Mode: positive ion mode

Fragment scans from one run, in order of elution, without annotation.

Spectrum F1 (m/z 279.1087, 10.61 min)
# m/z	height (%)
238.052	17
219.055	82
201.057	18
201.042	31
197.015	18
196.001	34
194.995	26
177.999	20
177.986	60
176.986	36
159.970	15
153.957	22
149.023	100
148.987	37
135.945	19
121.028	31
120.080	19
102.948	22

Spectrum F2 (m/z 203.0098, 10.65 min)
# m/z	height (%)
169.124	25
168.979	24
162.968	27
149.018	32
148.999	29
147.025	26
145.898	29
141.972	23
137.038	24
135.970	23
133.982	21
132.967	32
131.975	45
129.066	26
120.985	25
115.053	25
107.061	24
84.960	100

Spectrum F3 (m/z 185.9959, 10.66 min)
# m/z	height (%)
179.944	19
172.859	10
158.072	25
153.952	18
150.981	21
148.961	100
134.963	26
133.980	26
132.962	53
125.986	23
120.975	19
118.970	68
116.971	31
115.966	19
114.955	24
111.935	23
106.043	15
97.011	10

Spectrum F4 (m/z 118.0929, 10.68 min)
# m/z	height (%)
114.041	44
113.962	17
111.987	16
105.038	100
91.056	15
86.102	19
79.878	9

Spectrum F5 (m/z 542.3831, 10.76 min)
# m/z	height (%)
542.379	8
525.338	5
515.073	4
507.310	24
447.821	6
375.235	6
331.214	9
331.198	7
238.921	4
200.129	6
199.188	6
199.146	21
199.132	100
109.102	15
89.058	4

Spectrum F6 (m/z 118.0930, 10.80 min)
# m/z	height (%)
107.967	19
105.040	67
102.069	74
96.042	86
90.945	51
90.906	100
79.882	16

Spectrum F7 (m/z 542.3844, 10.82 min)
# m/z	height (%)
540.363	5
507.335	8
507.312	25
471.279	4
463.291	4
376.237	4
375.237	6
200.134	21
199.160	4
199.134	100
173.115	4
109.104	8

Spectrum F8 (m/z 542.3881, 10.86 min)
# m/z	height (%)
507.319	12
451.909	5
385.014	4
371.225	6
338.941	5
331.228	11
331.211	8
310.180	4
305.028	5
304.832	5
243.159	5
227.059	5
200.136	5
200.124	4
199.133	100
199.101	5
109.099	7
91.058	4

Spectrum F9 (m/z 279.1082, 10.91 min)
# m/z	height (%)
236.041	24
219.057	51
210.944	23
203.001	20
195.024	19
194.994	27
177.987	21
176.983	32
175.092	21
173.053	31
160.992	19
158.973	27
153.952	20
150.030	29
149.023	100
147.982	22
135.946	19
118.940	29

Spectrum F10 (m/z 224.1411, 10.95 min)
# m/z	height (%)
203.024	9
186.938	8
177.958	9
166.059	13
165.084	17
165.057	100
163.075	8
160.945	9
121.065	62
119.047	28
103.055	13
102.044	8
97.940	8
94.075	12
93.069	65
91.054	92
88.952	9
78.048	8

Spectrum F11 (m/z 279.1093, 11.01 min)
# m/z	height (%)
238.047	31
236.031	30
219.060	60
202.999	68
201.050	27
190.027	23
179.004	25
179.000	37
178.997	22
177.985	63
177.003	28
176.983	100
171.038	22
158.974	40
153.956	28
149.024	74
135.945	28
130.981	24

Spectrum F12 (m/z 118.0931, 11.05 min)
# m/z	height (%)
115.968	27
114.981	78
109.056	45
109.035	78
109.019	72
109.007	55
108.039	90
106.059	100
105.037	85
94.011	85
94.003	37
92.049	72
71.987	15

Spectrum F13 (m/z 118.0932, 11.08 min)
# m/z	height (%)
115.965	51
112.045	83
108.037	91
107.870	17
100.071	17
99.944	77
95.952	94
87.006	100
80.017	37
77.925	23
72.936	54

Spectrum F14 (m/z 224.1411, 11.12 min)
# m/z	height (%)
183.988	6
183.156	7
166.056	9
165.056	100
163.030	6
155.980	8
141.014	6
122.063	16
121.078	18
121.063	16
119.050	22
103.055	17
95.044	6
93.069	76
92.055	9
91.055	40
88.933	6
84.958	6

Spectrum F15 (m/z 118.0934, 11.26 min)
# m/z	height (%)
115.965	58
106.942	29
105.033	49
100.009	89
97.009	73
96.060	100
90.947	49
75.927	40

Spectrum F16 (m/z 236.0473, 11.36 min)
# m/z	height (%)
220.073	24
209.009	24
203.000	25
202.052	27
197.911	26
196.932	54
193.030	100
176.984	56
175.017	28
174.125	24
173.139	24
153.937	44
148.014	30
135.943	25
115.055	26
106.989	41
106.948	24
105.085	24

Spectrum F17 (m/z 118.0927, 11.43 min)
# m/z	height (%)
116.037	10
114.042	60
113.963	100
105.038	52
91.055	36
76.934	9

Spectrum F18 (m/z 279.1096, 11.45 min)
# m/z	height (%)
219.068	34
219.058	45
205.011	23
203.997	18
201.043	57
197.017	32
194.992	22
193.988	17
177.984	30
176.984	100
158.974	31
153.951	31
150.026	25
149.046	17
149.022	66
135.944	18
121.029	16
97.989	17

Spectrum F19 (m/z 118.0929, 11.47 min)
# m/z	height (%)
118.095	100
115.978	21
114.044	43
113.964	39
107.018	44
103.947	34
102.945	38
99.944	33
97.049	16
87.948	39
74.935	39
71.929	17

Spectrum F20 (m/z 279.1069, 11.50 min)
# m/z	height (%)
236.032	16
219.059	34
203.010	26
194.999	24
178.998	48
177.983	42
177.005	20
176.987	100
162.968	18
153.965	30
153.955	26
149.024	69
136.950	26
132.993	26
130.967	15
125.961	15
107.048	13
106.964	12

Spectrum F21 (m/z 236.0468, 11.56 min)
# m/z	height (%)
229.063	28
212.987	21
195.986	23
190.923	34
179.067	25
177.981	22
176.988	100
174.989	35
169.124	22
155.999	22
128.061	20
125.003	28
120.087	20
116.909	20
115.053	22
107.947	36
105.070	24
104.942	22

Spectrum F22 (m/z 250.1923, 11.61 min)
# m/z	height (%)
234.221	27
231.975	29
224.923	26
212.973	27
212.942	32
208.957	76
193.090	100
193.048	27
186.933	29
172.980	25
167.052	27
151.981	26
135.116	26
134.012	29
133.950	26
115.969	26
104.113	25
92.905	29

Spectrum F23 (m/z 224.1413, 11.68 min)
# m/z	height (%)
210.208	7
180.175	7
166.060	12
165.093	6
165.055	100
155.968	11
154.974	6
151.992	7
122.070	6
121.065	43
119.047	17
114.953	6
103.051	13
93.069	47
92.054	6
91.052	42
79.057	13
77.037	7

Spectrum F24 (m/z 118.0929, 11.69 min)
# m/z	height (%)
113.962	100
109.968	20
105.033	46
96.008	36
90.903	51
76.932	35

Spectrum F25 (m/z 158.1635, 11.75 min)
# m/z	height (%)
154.962	48
151.003	52
149.985	34
148.967	34
148.958	31
137.041	43
132.998	41
132.935	41
125.002	59
123.970	41
116.969	81
116.929	43
105.071	45
102.948	31
102.087	100
98.976	52
84.077	62
75.072	26

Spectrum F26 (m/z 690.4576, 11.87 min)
# m/z	height (%)
690.460	8
647.420	5
646.429	14
628.431	6
628.408	5
246.091	6
203.092	6
202.093	12
201.092	100
184.089	5
184.083	4
183.082	24

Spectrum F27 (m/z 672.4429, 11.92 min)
# m/z	height (%)
630.422	15
629.488	8
629.447	9
629.423	33
629.401	14
628.454	12
628.418	100
612.407	9
611.440	10
611.419	15
611.399	32
610.468	12
610.401	73
570.339	9
551.321	10
377.180	11
202.109	14
184.092	10

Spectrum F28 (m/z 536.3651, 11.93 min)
# m/z	height (%)
520.343	6
519.329	29
518.325	53
495.845	8
494.043	4
471.853	5
447.970	5
432.827	7
412.444	4
402.859	5
334.147	4
184.210	5
184.107	8
184.097	11
184.074	100
183.112	5
124.997	8
86.095	8

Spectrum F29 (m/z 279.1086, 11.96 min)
# m/z	height (%)
238.049	27
236.032	12
226.908	15
219.074	13
219.057	39
208.106	12
203.018	17
203.008	16
201.045	29
196.945	17
178.998	12
178.978	28
177.977	23
176.985	100
153.957	54
150.027	20
149.023	41
136.948	26

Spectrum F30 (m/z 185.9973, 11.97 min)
# m/z	height (%)
179.984	39
166.040	20
150.952	24
148.971	19
148.956	22
136.061	20
135.967	31
134.962	20
133.975	38
132.977	25
132.967	51
125.005	21
118.988	24
118.965	52
116.974	100
115.965	22
111.038	27
84.959	37

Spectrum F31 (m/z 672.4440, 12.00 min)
# m/z	height (%)
628.413	100
621.573	32
610.409	74
603.333	29
583.997	30
444.234	44
419.796	28
360.855	28
360.193	31
322.921	29
290.062	25
251.032	34
245.154	28
239.054	25
191.103	28
184.068	32
132.993	34
117.092	27

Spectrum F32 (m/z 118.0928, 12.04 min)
# m/z	height (%)
115.963	88
113.962	56
102.072	94
96.090	35
91.902	76
88.933	85
86.096	100
76.931	53

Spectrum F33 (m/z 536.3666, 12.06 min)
# m/z	height (%)
519.329	21
518.326	83
185.075	7
184.097	5
184.072	100
124.998	11
104.108	16

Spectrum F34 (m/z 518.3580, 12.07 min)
# m/z	height (%)
511.577	11
458.201	17
445.831	9
428.737	11
368.172	12
355.729	9
336.260	13
335.261	100
281.042	10
276.936	9
273.817	10
266.977	9
266.942	10
261.241	9
261.222	20
209.946	10
86.095	20
79.053	10

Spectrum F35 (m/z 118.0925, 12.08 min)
# m/z	height (%)
113.963	100
113.002	19
107.024	42
107.005	20
106.064	10
106.015	33

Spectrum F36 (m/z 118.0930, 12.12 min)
# m/z	height (%)
115.966	68
114.968	71
114.838	39
112.005	26
98.998	42
95.015	100
90.901	48
82.927	71

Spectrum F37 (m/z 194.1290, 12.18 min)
# m/z	height (%)
192.175	8
192.136	11
172.992	6
163.110	7
138.069	14
137.955	7
136.043	7
135.043	100
134.068	15
133.106	7
127.942	6
119.016	11
116.974	7
107.050	46
105.081	9
105.069	14
103.056	10
90.045	10

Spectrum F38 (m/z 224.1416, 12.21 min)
# m/z	height (%)
212.877	8
200.974	12
171.024	9
166.059	25
165.056	100
135.986	7
133.971	7
122.099	8
121.082	12
121.064	52
119.046	8
118.039	7
103.052	7
93.070	47
91.054	22
87.021	9
79.054	10
77.038	9

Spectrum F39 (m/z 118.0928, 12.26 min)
# m/z	height (%)
113.964	59
107.020	82
97.049	100
92.944	56
85.922	26

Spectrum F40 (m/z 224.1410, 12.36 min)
# m/z	height (%)
222.110	19
210.997	9
207.031	8
200.967	22
200.963	15
179.965	8
177.952	15
166.111	10
165.053	100
155.978	15
151.970	8
121.061	58
120.961	8
103.054	19
95.112	9
93.070	35
91.054	79
89.040	8

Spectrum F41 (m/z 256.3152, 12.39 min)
# m/z	height (%)
251.937	21
251.907	27
249.881	39
234.004	16
233.898	61
229.949	16
215.889	27
214.034	16
203.893	18
199.000	17
195.125	17
189.015	17
184.963	20
183.038	16
145.175	16
144.175	100
115.965	58
106.068	18

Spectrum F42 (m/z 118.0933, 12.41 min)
# m/z	height (%)
114.964	59
113.961	100
112.963	39
109.851	29
102.951	31
97.010	51
95.012	69
76.938	53

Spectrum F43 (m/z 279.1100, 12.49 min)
# m/z	height (%)
239.876	17
224.928	18
219.053	17
211.988	20
202.999	67
201.047	32
197.008	27
196.004	23
195.087	18
194.991	27
192.037	17
183.034	21
176.983	100
173.055	26
153.958	17
149.025	80
131.975	29
121.032	17

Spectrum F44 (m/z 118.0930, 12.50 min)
# m/z	height (%)
115.940	20
115.060	56
112.862	20
108.912	44
105.051	65
105.035	100
104.140	22
102.948	41
101.947	28
92.947	39
81.048	20
76.935	50
72.946	52

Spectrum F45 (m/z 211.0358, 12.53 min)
# m/z	height (%)
211.037	20
206.936	24
195.044	28
194.021	21
193.042	21
193.013	100
190.038	25
189.066	26
171.953	41
166.098	19
165.020	20
158.984	24
155.972	20
144.986	20
117.012	25
112.948	28
107.964	24
92.057	24

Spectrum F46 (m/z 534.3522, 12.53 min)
# m/z	height (%)
510.352	19
491.115	20
474.822	16
469.106	16
387.011	27
314.805	17
301.161	18
287.056	16
279.925	16
278.996	17
250.899	16
184.075	100
163.019	16
158.930	21
124.998	16
119.051	15
119.016	16
104.106	27

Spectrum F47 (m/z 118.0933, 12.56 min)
# m/z	height (%)
111.992	49
105.034	100
86.099	64
79.105	22
77.898	25

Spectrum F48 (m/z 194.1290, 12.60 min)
# m/z	height (%)
192.141	8
176.071	20
154.938	8
138.062	13
135.055	37
135.044	100
133.085	8
133.065	13
119.053	7
113.913	7
110.956	8
107.048	49
105.071	31
105.040	15
104.057	8
91.056	8
90.046	14
79.060	8

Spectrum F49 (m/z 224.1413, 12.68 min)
# m/z	height (%)
200.969	16
187.965	8
166.059	34
165.083	8
165.069	20
165.056	100
163.076	15
155.995	9
155.974	22
153.958	13
149.021	13
132.963	22
122.073	13
121.081	9
121.065	56
103.055	22
93.069	30
91.054	66

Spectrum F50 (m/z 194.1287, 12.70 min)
# m/z	height (%)
153.977	6
137.020	5
135.067	8
135.043	100
133.085	5
133.062	14
130.995	5
119.950	5
111.925	4
107.105	6
107.056	14
107.047	32
105.071	6
101.939	5
90.952	4
89.039	13
81.034	5
79.051	9

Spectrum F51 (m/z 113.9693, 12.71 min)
# m/z	height (%)
111.524	24
110.649	9
110.527	12
107.013	19
98.008	100
95.903	15
88.611	8

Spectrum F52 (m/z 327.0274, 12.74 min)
# m/z	height (%)
310.906	23
286.886	29
283.929	24
281.916	20
277.890	23
271.259	20
263.015	21
260.883	26
246.866	21
236.883	20
228.895	30
221.908	20
196.889	22
190.986	19
171.975	21
169.993	20
120.079	21
98.983	100

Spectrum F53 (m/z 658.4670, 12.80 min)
# m/z	height (%)
624.389	11
623.411	19
622.396	15
614.436	13
614.332	9
560.411	8
415.843	8
376.851	8
320.836	8
317.694	8
231.101	18
230.095	100
203.031	12
190.120	11
186.105	52
185.099	31
127.029	8
124.077	8

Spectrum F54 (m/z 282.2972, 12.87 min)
# m/z	height (%)
273.214	34
261.888	58
259.896	100
259.890	100
254.918	40
254.894	50
251.907	39
249.910	55
239.914	31
236.876	92
233.899	47
213.988	44
156.980	49
150.025	51
149.987	45
149.070	31
122.026	31
116.972	71

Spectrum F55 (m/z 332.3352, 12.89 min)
# m/z	height (%)
315.304	35
314.308	100
313.034	23
309.896	17
297.298	37
296.296	99
294.952	21
288.910	18
286.923	22
286.911	17
286.883	31
284.310	17
268.911	18
252.948	18
236.882	17
228.895	15
217.901	14
210.918	20

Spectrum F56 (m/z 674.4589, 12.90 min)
# m/z	height (%)
639.407	19
638.395	34
631.429	18
630.419	15
612.427	19
612.404	22
595.415	12
595.402	14
594.436	14
594.408	22
576.403	21
246.090	80
202.099	66
201.092	100
184.090	19
183.084	25
143.019	10
118.087	15

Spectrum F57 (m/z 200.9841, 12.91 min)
# m/z	height (%)
188.961	25
159.970	46
149.053	20
133.977	75
121.030	20
120.983	24
119.951	33
117.983	21
116.974	19
116.004	20
114.979	20
107.953	20
102.972	31
102.947	29
89.941	18
87.946	22
84.959	100
76.932	20

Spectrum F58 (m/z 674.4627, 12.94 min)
# m/z	height (%)
639.395	9
638.438	8
638.396	35
630.430	29
612.422	28
595.412	8
594.412	29
576.405	36
558.390	9
248.088	12
246.090	100
202.100	52
201.105	14
201.092	62
184.089	23
184.074	9
169.067	10
118.090	19

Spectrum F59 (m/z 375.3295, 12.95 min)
# m/z	height (%)
375.325	100
368.115	35
353.840	50
313.747	34
250.167	33
249.162	51
243.900	45
235.149	49
223.161	33
223.143	46
221.892	42
216.052	35
210.917	41
209.888	33
206.898	33
179.981	33
171.119	34
137.149	33

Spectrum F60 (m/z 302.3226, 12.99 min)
# m/z	height (%)
298.927	33
285.298	18
284.298	100
278.901	19
276.867	24
266.283	21
261.930	16
259.898	16
254.283	19
253.908	20
251.911	16
250.904	19
237.898	19
236.879	14
212.239	71
189.890	13
113.055	18
91.054	39

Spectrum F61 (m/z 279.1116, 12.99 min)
# m/z	height (%)
261.221	15
231.957	16
219.058	68
203.996	15
191.020	16
191.003	22
183.038	23
181.094	17
178.996	21
177.981	22
176.990	34
173.051	36
157.926	15
153.955	26
150.968	15
149.023	100
145.971	15
121.025	15

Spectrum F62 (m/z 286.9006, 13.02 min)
# m/z	height (%)
279.906	54
261.899	96
258.880	38
256.879	57
248.882	42
246.904	48
240.871	40
238.919	30
238.883	100
234.908	30
233.901	54
228.892	49
227.198	94
218.012	31
209.089	31
148.962	41
108.981	32
107.958	32

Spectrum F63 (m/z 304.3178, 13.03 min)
# m/z	height (%)
302.797	10
278.896	17
263.033	10
261.894	11
254.906	19
245.890	10
236.918	10
236.898	12
229.931	18
228.896	10
212.240	90
161.136	10
153.087	12
150.932	12
149.025	10
113.060	58
92.061	10
91.054	100

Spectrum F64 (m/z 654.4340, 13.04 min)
# m/z	height (%)
612.414	23
611.411	39
611.384	11
610.407	100
593.391	24
592.391	22
590.386	28
590.354	17
533.332	27
533.314	18
418.762	18
409.313	13
293.016	12
245.084	21
237.129	12
202.107	22
191.107	18
152.057	12

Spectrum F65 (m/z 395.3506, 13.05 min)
# m/z	height (%)
369.192	50
353.929	63
349.889	47
347.888	46
333.828	100
332.911	50
332.897	60
331.821	59
326.836	49
314.213	44
307.031	49
300.291	48
226.894	56
207.875	50
155.020	53
118.085	56
116.075	97
115.090	72

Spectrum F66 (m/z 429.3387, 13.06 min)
# m/z	height (%)
384.939	25
383.342	35
383.307	100
367.998	21
365.305	35
349.818	23
333.347	22
328.904	21
314.237	57
264.900	20
233.908	20
219.012	26
196.110	23
194.028	23
194.015	21
174.985	23
155.012	22
102.091	21

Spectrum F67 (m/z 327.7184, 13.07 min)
# m/z	height (%)
311.276	21
284.917	33
282.917	23
279.904	22
261.895	100
250.910	32
248.902	46
230.095	21
226.878	24
225.886	32
224.921	21
195.048	18
178.132	18
167.002	18
163.073	20
140.069	20
124.040	20
114.969	21

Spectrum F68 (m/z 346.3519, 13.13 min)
# m/z	height (%)
336.918	14
329.354	13
328.343	36
328.321	100
313.037	18
310.329	31
310.306	47
302.960	13
298.306	17
292.293	27
285.003	18
277.007	12
261.894	14
245.879	13
236.880	20
232.907	13
163.935	12
136.059	17

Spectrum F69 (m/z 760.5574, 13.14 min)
# m/z	height (%)
678.632	9
632.060	10
612.554	9
576.521	23
576.504	25
575.563	21
575.503	100
468.373	9
453.185	9
407.745	9
355.150	10
339.279	10
337.272	15
310.197	9
263.262	15
263.231	16
184.075	14
118.087	18

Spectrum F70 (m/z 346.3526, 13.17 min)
# m/z	height (%)
329.340	6
329.321	18
328.388	7
328.323	100
311.315	9
310.368	7
310.311	93
298.315	6
293.267	6
292.293	5
284.875	7
280.317	4
280.288	6
236.881	6
136.061	6
113.094	6
95.096	5

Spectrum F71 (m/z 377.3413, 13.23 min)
# m/z	height (%)
371.834	21
354.827	27
352.132	19
332.906	19
307.826	17
282.905	26
225.885	37
221.908	18
217.901	17
206.025	18
198.870	17
195.113	36
191.179	27
186.971	17
157.101	100
142.067	20
141.065	21
107.070	17

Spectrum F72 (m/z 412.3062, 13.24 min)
# m/z	height (%)
381.319	36
355.845	31
351.842	35
349.837	70
348.828	37
344.133	46
335.836	39
314.305	100
314.278	34
305.927	32
297.283	36
280.030	31
279.259	46
225.894	34
220.886	39
184.042	32
184.004	30
157.098	54

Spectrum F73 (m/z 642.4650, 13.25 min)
# m/z	height (%)
613.763	9
605.719	9
579.128	11
551.760	11
521.336	12
458.775	8
433.913	8
417.765	8
415.247	9
380.420	8
365.002	8
319.256	8
254.872	9
230.094	100
186.108	34
185.100	14
123.116	8
118.086	8

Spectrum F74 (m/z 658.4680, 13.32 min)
# m/z	height (%)
658.477	5
615.444	4
614.436	15
596.424	10
248.092	5
247.093	12
246.091	100
203.104	7
202.125	5
202.101	75
201.091	22
185.089	4
184.091	23
183.084	5
143.028	10
118.086	8
